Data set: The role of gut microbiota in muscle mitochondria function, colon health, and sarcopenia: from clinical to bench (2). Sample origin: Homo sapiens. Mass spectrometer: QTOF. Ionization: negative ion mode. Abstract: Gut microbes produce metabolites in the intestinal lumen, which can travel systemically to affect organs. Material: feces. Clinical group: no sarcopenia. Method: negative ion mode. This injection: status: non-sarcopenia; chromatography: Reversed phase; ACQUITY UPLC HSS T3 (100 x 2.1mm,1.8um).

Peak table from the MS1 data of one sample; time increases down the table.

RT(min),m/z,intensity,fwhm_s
4.41,349.936,7.5e2,3
4.41,313.959,6.5e2,2
4.41,361.222,4.5e2,9
4.41,319.977,3.2e2,2
4.41,381.201,3.1e2,2
4.42,311.962,9.1e2,3
4.42,209.080,7.7e2,2
4.42,347.938,7.3e2,3
4.42,169.087,3.5e2,2
4.43,173.082,1.1e3,3
4.45,387.168,8.6e2,5
4.45,373.152,7.4e2,4
4.45,365.079,7.1e2,4
4.45,136.077,5.9e2,2
4.45,414.079,4.8e2,3
4.45,319.165,4.1e2,3
4.45,449.052,3.4e2,2
4.45,275.177,2.9e2,4
4.45,414.187,9.3e2,5
4.45,427.070,8.5e2,3
4.45,351.085,6.5e2,6
4.45,257.166,5.0e2,4
4.45,430.045,4.3e2,2
4.45,489.943,4.2e2,2
4.45,389.167,4.2e2,8
4.45,431.093,3.5e2,3
4.45,491.940,3.4e2,2
4.46,380.098,1.2e3,3
4.46,315.123,4.9e2,4
4.46,479.940,4.9e2,2
4.46,477.941,4.8e2,2
4.46,353.079,4.2e2,2
4.46,430.207,2.3e2,2
4.47,378.082,1.2e3,3
4.47,269.082,1.0e3,5
4.47,271.097,1.0e3,3
4.47,109.030,8.2e2,4
4.47,367.211,5.2e2,2
4.47,439.951,3.7e2,2
4.47,122.894,3.2e2,9
4.47,1036.992,3.0e2,4
4.47,289.165,2.5e2,3
4.48,444.186,8.4e2,3
4.48,269.045,6.8e2,9
4.48,376.067,6.4e2,8
4.48,479.156,3.5e2,2
4.48,243.124,3.2e2,11
4.48,193.815,2.9e2,4
4.48,170.885,2.9e2,9
4.48,207.066,2.9e2,2
4.49,220.115,8.8e2,3
4.49,146.058,4.5e2,2
4.49,312.144,3.4e2,3
4.49,347.243,2.8e2,6
4.50,380.135,6.0e2,4
4.50,346.129,4.3e2,3
4.50,220.846,4.2e2,11
4.50,464.118,3.9e2,3
4.50,189.957,3.8e2,9
4.50,353.113,2.8e2,3
4.50,609.327,5.5e2,6
4.50,127.871,3.6e2,6
4.51,187.860,3.9e2,6
4.52,217.850,3.4e2,8
4.52,194.956,2.8e2,2
4.53,305.150,1.2e3,6
4.53,373.152,5.5e2,2
4.53,394.113,5.4e2,4
4.53,376.103,4.9e2,3
4.53,530.249,3.9e2,2
4.53,198.907,3.0e2,5
4.54,361.222,5.9e2,2
4.54,160.040,4.6e2,2
4.54,147.048,4.6e2,3
4.54,256.821,3.2e2,4
4.55,243.030,3.7e2,4
4.55,285.964,3.3e2,7
4.55,533.309,6.0e2,4
4.55,343.212,5.8e2,24
4.55,215.129,4.1e2,31
4.56,328.249,6.6e2,8
4.56,243.899,3.6e2,8
4.56,514.892,2.8e2,14
4.57,283.967,4.3e2,12
4.57,343.082,2.8e2,2
4.59,645.285,3.7e2,3
4.60,298.983,5.8e2,3
4.60,268.989,4.1e2,3
4.60,412.172,3.4e2,4
4.60,193.004,9.8e2,5
4.60,357.158,7.6e2,5
4.60,299.881,7.0e2,3
4.60,384.177,6.1e2,6
4.60,195.000,4.8e2,3
4.60,271.964,4.2e2,4
4.60,326.021,3.7e2,3
4.60,356.061,3.2e2,2
4.61,445.095,1.3e3,3
4.61,271.191,1.3e3,3
4.61,277.920,6.3e2,4
4.61,345.227,5.8e2,18
4.61,271.020,5.2e2,2
4.61,345.020,5.0e2,3
4.61,395.961,4.6e2,2
4.61,279.918,4.5e2,4
4.61,429.118,4.2e2,2
4.61,193.816,3.6e2,8
4.61,270.960,3.3e2,3
4.61,319.164,2.7e2,3
4.62,296.008,1.3e3,4
4.62,254.994,1.0e3,4
4.62,457.233,9.4e2,4
4.62,355.083,5.2e2,3
4.62,355.897,3.9e2,4
4.62,347.243,3.7e2,3
4.62,359.158,3.5e2,5
4.62,377.997,3.0e2,2
4.62,256.822,2.5e2,2
4.63,293.034,1.1e3,5
4.63,289.165,6.1e2,7
4.63,385.168,5.7e2,7
4.63,418.212,3.2e2,2
4.64,519.331,7.7e2,4
4.64,245.139,6.3e2,4
4.64,229.144,5.5e2,28
4.64,399.183,6.4e2,2
4.64,119.947,3.3e2,8
4.64,258.819,3.1e2,4
4.65,449.155,9.6e2,5
4.65,430.124,4.5e2,4
4.65,428.109,3.6e2,2
4.66,359.207,3.7e2,10
4.66,255.114,3.2e2,2
4.67,146.062,8.3e2,3
4.67,422.136,6.5e2,4
4.67,334.897,6.0e2,2
4.67,336.894,6.0e2,3
4.67,241.107,4.7e2,3
4.68,132.046,1.0e3,3
4.69,327.087,6.7e2,4
4.69,197.903,3.3e2,6
4.69,170.885,2.9e2,3
4.69,201.113,4.6e2,18
4.69,220.845,3.3e2,6
4.69,113.989,3.1e2,13
4.70,333.098,3.9e2,2
4.70,198.907,3.6e2,5
4.71,267.069,4.4e2,6
4.71,213.113,4.2e2,33
4.71,453.296,3.6e2,4
4.71,187.861,2.7e2,3
4.72,283.118,9.0e2,4
4.72,645.289,2.8e2,4
4.73,200.129,7.6e2,3
4.73,713.281,5.9e2,6
4.73,615.314,5.6e2,6
4.74,678.308,1.1e3,4
4.74,549.343,9.6e2,4
4.74,155.107,9.4e2,4
4.74,694.275,6.4e2,5
4.74,406.172,5.7e2,2
4.74,651.290,4.9e2,7
4.74,271.154,4.1e2,8
4.74,122.894,4.0e2,8
4.74,343.175,8.8e2,3
4.74,380.145,4.3e2,2
4.75,561.138,8.1e2,5
4.75,736.239,3.1e2,2
4.76,315.123,5.7e2,3
4.76,275.184,3.9e2,3
4.76,378.118,3.8e2,2
4.77,514.891,2.5e2,2
4.79,273.040,7.4e2,4
4.79,686.338,4.6e2,7
4.79,493.242,7.2e2,2
4.80,417.131,6.7e2,3
4.80,269.093,5.4e2,2
4.80,384.175,4.6e2,4
4.80,291.171,4.1e2,2
4.80,215.071,4.1e2,5
4.80,170.885,2.5e2,3
4.81,259.181,1.1e3,3
4.81,355.142,9.0e2,3
4.81,357.156,5.3e2,7
4.81,301.107,4.9e2,3
4.81,335.186,3.5e2,2
4.82,327.086,4.7e2,7
4.83,500.238,1.1e3,4
4.83,350.144,6.8e2,4
4.83,447.990,6.2e2,3
4.84,323.126,7.2e2,3
4.84,449.987,4.8e2,2
4.84,468.212,4.1e2,4
4.84,414.011,3.8e2,2
4.84,412.014,5.9e2,3
4.84,377.161,4.6e2,2
4.84,317.196,3.8e2,3
4.84,247.155,3.1e2,9
4.85,259.060,7.9e2,3
4.85,238.107,3.9e2,2
4.85,158.847,2.8e2,5
4.86,363.145,4.7e2,2
4.86,173.013,3.0e2,6
4.87,358.168,7.1e2,3
4.87,474.951,3.5e2,3
4.88,475.945,1.1e3,5
4.88,113.097,6.9e2,42
4.88,439.969,6.2e2,5
4.88,411.075,5.1e2,4
4.88,583.180,3.5e2,2
4.88,119.037,2.7e2,3
4.89,358.092,1.1e3,6
4.89,427.100,8.3e2,5
4.89,437.972,7.8e2,5
4.89,517.315,4.8e2,6
4.89,473.948,1.0e3,5
4.89,470.228,5.0e2,5
4.89,329.159,3.1e2,2
4.90,257.166,9.8e2,3
4.90,571.251,7.9e2,11
4.90,217.850,3.5e2,19
4.92,349.176,7.5e2,5
4.93,256.822,3.7e2,15
4.94,138.020,1.1e3,15
4.94,981.015,3.7e2,32
4.94,271.155,2.8e2,2
4.94,119.948,2.7e2,4
4.94,158.847,4.0e2,6
4.95,179.841,4.8e2,20
4.95,220.846,4.3e2,18
4.95,249.079,2.9e2,3
4.96,289.192,9.4e2,3
4.96,533.310,8.5e2,4
4.96,333.181,7.2e2,7
4.96,159.102,5.9e2,5
4.96,479.263,3.1e2,2
4.96,492.287,3.0e2,5
4.97,401.184,7.6e2,7
4.97,428.203,6.9e2,3
4.97,272.092,4.3e2,2
4.97,253.050,3.8e2,2
4.97,624.345,3.2e2,4
4.98,589.301,7.0e2,6
4.98,115.077,4.6e2,26
4.99,491.285,1.0e3,12
4.99,202.116,4.5e2,5
4.99,351.216,7.0e2,3
4.99,319.190,5.5e2,2
4.99,222.833,3.4e2,4
5.00,413.163,1.0e3,4
5.00,387.875,5.4e2,3
5.00,363.943,3.2e2,7
5.00,268.954,2.8e2,4
5.01,117.929,3.0e2,16
5.02,565.321,8.2e2,4
5.02,389.873,4.8e2,5
5.02,222.831,4.3e2,36
5.02,194.956,2.8e2,6
5.03,183.103,4.5e2,2
5.03,317.149,3.5e2,13
5.03,258.819,3.4e2,10
5.04,351.134,1.1e3,3
5.04,345.227,3.7e2,10
5.04,119.947,3.4e2,5
5.04,273.170,7.9e2,8
5.04,113.989,3.1e2,19
5.05,391.177,3.9e2,9
5.06,257.083,3.4e2,3
5.07,542.259,9.0e2,3
5.07,355.223,8.9e2,8
5.07,317.951,8.4e2,3
5.07,357.922,5.9e2,3
5.07,319.948,5.0e2,2
5.07,515.240,3.9e2,2
5.07,981.015,3.3e2,17
5.08,175.076,5.8e2,2
5.08,238.072,5.7e2,3
5.08,387.180,5.0e2,2
5.08,149.097,4.4e2,2
5.08,294.028,4.2e2,2
5.08,119.037,3.3e2,10
5.08,187.134,3.0e2,6
5.08,94.981,2.5e2,2
5.09,215.069,7.2e2,3
5.10,170.885,3.4e2,17
5.11,158.847,3.3e2,14
5.12,213.112,3.1e2,9
5.13,627.221,7.0e2,2
5.13,335.089,5.4e2,3
5.13,441.967,4.0e2,2
5.13,312.100,3.3e2,2
5.14,327.087,4.7e2,4
5.14,173.013,4.0e2,11
5.14,119.947,3.5e2,4
5.14,304.077,1.0e3,3
5.15,514.892,3.8e2,27
5.16,447.205,6.0e2,3
5.16,121.029,5.3e2,7
5.17,419.210,4.7e2,2
5.17,389.290,3.7e2,2
5.17,452.285,3.6e2,2
5.18,425.266,3.8e2,2
5.19,115.077,6.2e2,4
5.19,487.305,4.2e2,2
5.19,194.956,3.0e2,6
5.20,394.198,7.5e2,6
5.20,198.069,3.3e2,3
5.21,193.815,4.5e2,138
5.21,277.108,4.0e2,2
5.21,217.850,3.2e2,6
5.21,415.179,3.1e2,4
5.21,119.037,3.0e2,4
5.22,483.234,3.7e2,8
5.22,201.025,3.6e2,29
5.23,224.826,4.0e2,39
5.23,222.831,3.9e2,6
5.23,192.958,7.5e2,40
5.24,170.885,3.5e2,8
5.24,391.179,3.3e2,7
5.24,423.143,2.9e2,2
5.28,168.030,8.8e2,8
5.28,381.227,8.0e2,3
5.28,605.296,4.6e2,5
5.28,343.211,4.1e2,4
5.28,299.979,3.4e2,3
5.28,385.182,3.2e2,2
5.29,297.983,4.4e2,21
5.29,258.819,4.3e2,38
5.29,177.845,4.0e2,21
5.30,222.833,4.7e2,9
5.30,243.160,3.9e2,39
5.30,373.186,3.3e2,2
5.31,127.077,6.8e2,2
5.31,213.113,4.2e2,8
5.31,157.087,3.1e2,4
5.31,253.827,2.8e2,2
5.32,276.039,8.9e2,2
5.32,583.297,6.8e2,6
5.32,200.054,4.2e2,2
5.33,423.251,1.1e3,4
5.33,447.295,5.2e2,2
5.33,166.865,3.7e2,13
5.33,215.129,3.3e2,5
5.33,103.977,2.9e2,6
5.33,421.258,5.6e2,2
5.33,425.249,4.2e2,3
5.33,415.177,3.7e2,3
5.34,309.902,1.2e3,4
5.34,537.342,5.8e2,2
5.34,105.071,5.3e2,3
5.34,291.936,4.8e2,3
5.34,285.979,4.6e2,3
5.34,265.050,3.9e2,4
5.34,428.209,3.2e2,3
5.35,311.899,1.2e3,4
5.35,400.070,7.4e2,2
5.35,312.999,6.5e2,3
5.35,174.121,6.2e2,23
5.35,285.035,5.7e2,3
5.35,209.016,5.1e2,3
5.35,373.053,3.7e2,2
5.35,430.225,3.5e2,5
5.36,307.049,1.3e3,4
5.36,269.010,8.0e2,4
5.36,283.005,5.3e2,4
5.36,489.321,4.0e2,2
5.36,344.995,3.5e2,2
5.36,267.066,3.3e2,2
5.37,365.196,1.1e3,3
5.38,445.189,1.2e3,3
5.38,271.061,4.9e2,3
5.38,547.327,4.5e2,3
5.38,381.227,4.4e2,3
5.38,492.294,3.5e2,8
5.39,482.029,4.5e2,2
5.39,407.279,4.3e2,4
5.39,355.170,3.6e2,3
5.40,480.031,4.8e2,3
5.41,387.193,7.6e2,3
5.42,343.211,7.2e2,4
5.42,255.121,2.7e2,4
5.43,138.019,3.7e2,2
5.43,363.942,3.1e2,5
5.43,299.979,2.8e2,2
5.44,463.174,4.3e2,3
5.44,166.866,3.5e2,8
5.45,390.082,4.0e2,2
5.45,526.169,3.8e2,2
5.46,223.840,6.4e2,43
5.46,119.037,3.7e2,13
5.46,194.956,3.5e2,6
5.46,268.953,2.8e2,8
5.47,430.225,6.2e2,5
5.47,256.822,4.7e2,34
5.47,391.179,4.1e2,31
5.47,127.871,3.2e2,2
5.48,157.087,6.9e2,4
5.48,296.113,7.1e2,3
5.48,225.112,3.2e2,2
5.49,222.831,4.8e2,34
